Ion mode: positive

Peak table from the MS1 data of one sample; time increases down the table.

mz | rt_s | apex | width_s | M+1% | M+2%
1500.078 | 353 | 1.5e2 | 3 | 104 | -
702.273 | 353 | 1.5e2 | 5 | - | -
864.205 | 353 | 1.3e2 | 5 | 45 | 53
395.109 | 353 | 1.2e2 | 6 | - | -
1503.609 | 353 | 1.1e2 | 3 | 76 | -
862.192 | 353 | 1.0e2 | 5 | 86 | -
826.227 | 353 | 9.9e1 | 4 | - | -
793.240 | 353 | 9.9e1 | 5 | - | -
761.277 | 353 | 9.4e1 | 3 | - | -
1524.540 | 353 | 8.8e1 | 3 | - | -
1130.917 | 353 | 8.5e1 | 3 | - | -
830.222 | 353 | 8.3e1 | 4 | - | -
393.111 | 353 | 8.2e1 | 4 | 64 | -
716.267 | 353 | 7.5e1 | 2 | - | -
844.218 | 353 | 7.3e1 | 6 | - | -
842.228 | 353 | 7.2e1 | 6 | - | -
1509.585 | 353 | 6.9e1 | 3 | - | -
858.202 | 353 | 6.9e1 | 4 | 66 | 82
761.766 | 353 | 6.4e1 | 3 | - | -
767.766 | 353 | 6.2e1 | 4 | 63 | -
743.318 | 353 | 5.9e1 | 6 | - | -
1868.748 | 353 | 5.6e1 | 2 | - | -
1564.532 | 353 | 4.9e1 | 2 | - | -
597.184 | 353 | 4.2e1 | 6 | - | -
395.610 | 353 | 2.1e2 | 5 | 52 | -
1469.601 | 353 | 1.3e2 | 3 | 90 | -
738.616 | 353 | 1.3e2 | 3 | - | -
864.194 | 353 | 1.2e2 | 6 | 49 | 57
647.273 | 353 | 1.0e2 | 4 | 59 | 24
718.270 | 353 | 9.8e1 | 3 | - | -
831.229 | 353 | 9.7e1 | 6 | 71 | 43
794.239 | 353 | 9.2e1 | 6 | - | -
771.278 | 353 | 8.8e1 | 5 | - | -
769.769 | 353 | 7.7e1 | 3 | - | -
1485.598 | 353 | 7.3e1 | 3 | 65 | -
770.761 | 353 | 6.4e1 | 2 | - | -
771.766 | 353 | 6.2e1 | 4 | 110 | -
836.221 | 353 | 6.1e1 | 4 | - | -
700.260 | 353 | 4.8e1 | 3 | - | -
730.270 | 353 | 4.8e1 | 5 | - | -
1441.617 | 354 | 1.9e2 | 3 | 96 | 37
720.282 | 354 | 1.1e2 | 7 | 70 | -
762.257 | 354 | 1.1e2 | 5 | - | -
791.232 | 354 | 8.3e1 | 5 | - | -
1497.554 | 354 | 7.7e1 | 4 | 93 | -
827.220 | 354 | 7.3e1 | 7 | - | -
789.231 | 354 | 7.1e1 | 5 | - | -
877.236 | 354 | 7.0e1 | 6 | - | -
542.252 | 354 | 6.4e1 | 3 | - | -
1116.911 | 354 | 5.5e1 | 2 | 131 | -
792.740 | 354 | 5.4e1 | 4 | 74 | -
834.221 | 354 | 4.8e1 | 5 | - | -
1533.529 | 354 | 4.5e1 | 3 | - | -
749.764 | 354 | 1.8e2 | 3 | 59 | -
631.284 | 354 | 1.3e2 | 5 | 61 | -
722.300 | 354 | 1.2e2 | 7 | - | -
748.279 | 354 | 1.1e2 | 6 | 54 | -
756.295 | 354 | 1.0e2 | 7 | - | -
757.284 | 354 | 6.5e1 | 7 | - | -
841.246 | 354 | 5.2e1 | 5 | - | -
700.251 | 354 | 4.3e1 | 5 | 54 | -
742.325 | 355 | 1.2e2 | 5 | - | -
382.605 | 355 | 9.5e1 | 3 | - | -
830.211 | 355 | 9.4e1 | 6 | - | -
177.057 | 355 | 8.7e1 | 8 | - | -
1463.593 | 355 | 5.4e1 | 3 | - | -
798.216 | 355 | 4.6e1 | 5 | - | -
617.271 | 355 | 4.2e1 | 12 | - | -
635.272 | 355 | 2.0e2 | 3 | 34 | -
381.607 | 355 | 1.8e2 | 4 | 38 | -
500.239 | 355 | 1.2e2 | 4 | - | -
728.290 | 355 | 1.1e2 | 4 | 56 | -
140.998 | 355 | 6.5e1 | 6 | - | -
755.279 | 355 | 5.4e1 | 7 | - | -
808.249 | 355 | 5.0e1 | 5 | - | -
1464.616 | 355 | 4.2e1 | 3 | - | -
573.274 | 356 | 5.6e1 | 3 | - | -
667.270 | 356 | 4.2e1 | 3 | - | -
633.269 | 357 | 6.0e1 | 4 | - | -
534.045 | 357 | 1.8e2 | 3 | - | -
536.044 | 357 | 1.1e2 | 3 | - | -
454.089 | 357 | 8.4e1 | 3 | - | -
142.990 | 357 | 4.8e1 | 13 | - | -
459.132 | 358 | 6.5e1 | 4 | - | -
488.134 | 358 | 5.2e1 | 3 | - | -
550.040 | 358 | 4.9e1 | 3 | - | -
489.134 | 358 | 4.6e1 | 4 | - | -
252.110 | 358 | 4.3e1 | 3 | - | -
337.108 | 358 | 1.9e2 | 3 | - | -
545.067 | 358 | 1.3e2 | 4 | - | -
586.094 | 358 | 6.3e1 | 3 | - | -
693.279 | 359 | 1.1e2 | 4 | 52 | -
693.287 | 360 | 8.3e1 | 4 | 67 | -
633.259 | 360 | 8.2e1 | 4 | - | -
625.207 | 360 | 8.3e1 | 3 | 74 | -
140.998 | 362 | 7.2e1 | 7 | - | -
186.977 | 363 | 8.6e1 | 5 | - | -
599.134 | 365 | 5.5e1 | 4 | - | -
543.210 | 365 | 1.8e2 | 4 | - | -
665.279 | 367 | 5.2e1 | 5 | - | -
